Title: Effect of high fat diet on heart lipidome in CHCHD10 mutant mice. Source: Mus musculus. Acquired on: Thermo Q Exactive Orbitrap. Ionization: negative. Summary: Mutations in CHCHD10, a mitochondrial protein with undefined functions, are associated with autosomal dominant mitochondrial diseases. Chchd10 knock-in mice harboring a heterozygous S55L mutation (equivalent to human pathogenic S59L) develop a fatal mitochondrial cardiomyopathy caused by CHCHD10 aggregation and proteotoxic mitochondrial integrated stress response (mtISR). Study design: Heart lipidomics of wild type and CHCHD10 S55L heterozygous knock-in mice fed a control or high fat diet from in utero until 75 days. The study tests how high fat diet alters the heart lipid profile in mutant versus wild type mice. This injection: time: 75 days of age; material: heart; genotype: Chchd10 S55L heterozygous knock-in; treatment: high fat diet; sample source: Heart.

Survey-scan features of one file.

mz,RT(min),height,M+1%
457.1911,7.95,1.0e5,-
558.3333,7.95,9.1e4,38
411.2102,7.95,6.3e4,-
505.1130,7.95,6.2e4,-
582.1540,7.95,6.2e4,48
221.1545,7.95,5.1e4,-
892.5033,7.95,4.9e4,-
475.1636,7.97,8.9e4,27
704.3376,7.97,8.6e4,35
427.1585,7.97,8.6e4,29
582.3780,7.97,7.5e4,-
283.2432,7.97,7.5e4,-
463.2086,7.97,7.4e4,34
412.2108,7.97,7.3e4,20
490.0713,7.97,6.6e4,-
446.1321,7.97,6.6e4,-
395.2203,7.97,6.1e4,-
620.3342,7.97,6.0e4,46
488.0744,7.97,5.6e4,-
525.1784,7.97,5.4e4,-
622.3754,7.99,6.1e4,-
494.3258,8.03,1.3e5,28
552.3680,8.07,2.9e5,29
623.3510,8.07,6.3e4,34
649.3672,8.09,2.7e5,33
648.3914,8.15,6.0e4,32
576.3336,8.23,1.4e5,32
998.1694,8.27,5.1e4,38
582.3788,8.30,3.9e5,32
554.3838,8.30,1.6e5,36
722.4632,8.30,6.0e4,38
575.3299,8.36,1.4e5,-
539.3533,8.36,4.9e4,37
946.3509,8.38,4.2e5,58
602.3492,8.38,3.1e5,39
490.1671,8.38,2.9e5,33
403.1587,8.38,1.2e5,21
558.1545,8.38,1.1e5,36
422.1330,8.38,9.5e4,27
464.0750,8.38,8.4e4,26
675.3828,8.38,8.3e4,44
417.2138,8.38,8.3e4,30
481.1135,8.38,7.9e4,24
479.1131,8.38,6.8e4,-
468.1535,8.38,6.5e4,-
478.1141,8.38,6.1e4,-
367.2645,8.38,6.1e4,-
690.3971,8.38,5.3e4,56
569.1665,8.38,5.2e4,-
475.1155,8.38,5.1e4,23
451.1643,8.40,2.1e5,23
709.3996,8.40,1.7e5,51
433.1913,8.40,1.7e5,24
929.3613,8.40,1.5e5,58
449.1636,8.40,1.3e5,24
494.1615,8.40,1.2e5,34
508.2135,8.40,1.0e5,30
919.3321,8.40,9.7e4,57
388.2114,8.40,9.2e4,25
752.3968,8.40,8.5e4,56
519.1513,8.40,8.3e4,26
387.2106,8.40,7.9e4,-
501.1789,8.40,5.6e4,23
707.3988,8.40,5.4e4,50
448.1684,8.40,5.0e4,-
481.3328,8.42,1.2e5,35
473.2831,8.42,6.7e4,38
439.2088,8.42,5.4e4,27
265.1482,8.46,7.8e4,-
650.9503,8.46,6.9e4,-
668.2785,8.48,1.9e5,29
652.2616,8.48,9.5e4,25
311.2958,8.48,6.0e4,15
549.2931,8.50,6.2e5,25
600.2903,8.50,5.5e5,28
929.6378,8.50,3.0e5,52
951.6195,8.50,2.4e5,53
562.2925,8.50,2.3e5,27
584.2749,8.50,2.1e5,28
594.2731,8.50,1.9e5,25
522.2735,8.50,1.7e5,27
548.2765,8.50,1.5e5,-
662.2608,8.50,1.3e5,28
616.2639,8.50,1.1e5,-
685.2700,8.50,8.7e4,-
1019.6074,8.50,8.4e4,59
590.2616,8.50,7.1e4,29
684.2504,8.50,6.6e4,-
736.2659,8.50,6.6e4,34
1036.5972,8.50,5.2e4,37
617.2816,8.52,1.6e5,25
564.2402,8.52,7.9e4,31
565.2669,8.52,7.8e4,-
605.2436,8.52,5.7e4,36
669.2518,8.52,5.2e4,-
634.2718,8.54,5.5e4,29
490.3308,8.56,1.8e5,28
329.2491,8.60,1.2e5,26
485.0696,8.62,7.6e4,20
776.1276,8.62,5.9e4,38
494.3261,8.64,2.6e5,27
713.1317,8.64,5.9e4,45
466.3314,8.72,3.2e5,28
473.2834,8.74,9.1e4,-
221.1549,8.74,6.5e4,-
534.3190,8.74,6.0e4,23
339.2002,8.76,6.0e5,21
297.1533,8.76,3.2e5,19
231.9319,8.76,2.7e5,-
363.2103,8.76,1.8e5,-
481.3333,8.76,1.7e5,35
265.1483,8.76,1.5e5,15
364.2114,8.76,1.3e5,19
534.1547,8.76,1.3e5,40
470.1615,8.76,1.1e5,24
236.1057,8.76,8.5e4,13
439.1920,8.76,8.2e4,22
623.4447,8.76,7.7e4,33
242.9438,8.76,6.1e4,-
484.2137,8.76,5.9e4,30
451.1157,8.76,5.8e4,27
389.2095,8.76,5.6e4,21
248.9608,8.76,5.0e4,-
699.4269,8.76,5.0e4,37
293.1763,8.78,3.1e5,21
466.1670,8.78,3.1e5,30
427.1640,8.78,1.2e5,19
642.3970,8.78,1.2e5,51
634.8823,8.78,8.9e4,43
455.1133,8.78,7.6e4,-
456.1149,8.78,5.4e4,-
393.1725,8.78,5.2e4,26
379.1584,8.80,3.2e5,20
398.1326,8.80,1.5e5,28
561.3588,8.80,1.3e5,36
515.3532,8.80,1.3e5,32
995.1945,8.80,1.1e5,43
457.1139,8.80,1.1e5,-
499.3649,8.80,9.4e4,30
440.0753,8.80,8.3e4,20
454.1144,8.80,8.1e4,-
235.9264,8.80,7.8e4,-
658.3906,8.80,6.1e4,60
299.9195,8.80,5.0e4,-
578.3491,8.82,4.9e5,34
299.2596,8.82,2.5e5,20
551.3300,8.82,2.2e5,32
1012.1849,8.82,7.4e4,35
971.5079,8.93,2.4e5,54
825.1098,8.95,2.3e5,47
577.3460,8.95,2.0e5,-
587.3750,8.95,1.2e5,40
541.3691,8.95,8.2e4,33
797.1148,8.95,6.1e4,49
579.3416,8.95,6.1e4,40
993.4901,8.95,5.0e4,62
604.3652,8.97,5.5e5,34
842.0997,8.97,1.4e5,54
325.2754,9.01,1.2e5,26
329.2492,9.14,2.4e5,25
596.3945,9.18,3.2e5,33
1013.4768,9.22,1.5e5,52
1030.4663,9.22,1.0e5,51
961.4633,9.22,8.8e4,44
1043.4659,9.22,7.3e4,51
1081.4666,9.22,5.9e4,55
1065.4495,9.22,5.3e4,49
630.3803,9.26,1.5e5,35
550.2829,9.30,5.3e5,31
533.2924,9.30,5.0e5,31
601.2802,9.30,1.5e5,42
305.2489,9.30,6.2e4,27
585.2645,9.30,5.5e4,-
563.2828,9.30,5.2e4,32
523.2634,9.32,7.7e4,30
669.2676,9.32,5.8e4,34
618.2717,9.32,5.5e4,41
549.2666,9.32,5.4e4,-
1026.2003,9.49,5.5e4,31
961.4632,9.51,1.0e5,55
1007.4596,9.51,6.7e4,63
1013.4769,9.53,2.2e5,48
1030.4664,9.53,1.4e5,47
1043.4664,9.53,1.1e5,40
1081.4654,9.53,7.5e4,60
1065.4494,9.53,6.8e4,56
976.4189,9.53,5.9e4,52
1075.4474,9.53,5.1e4,56
1029.4511,9.53,5.0e4,-
508.3414,9.59,1.9e5,27
949.5235,9.70,2.4e5,62
971.5055,9.70,6.6e4,47
677.3981,9.78,1.2e5,31
651.3824,9.80,1.1e5,40
1007.4596,9.82,8.6e4,53
1065.4493,9.82,7.8e4,50
976.4188,9.82,6.7e4,66
1075.4476,9.82,6.1e4,55
1029.4514,9.82,5.5e4,-
467.3207,9.82,5.5e4,27
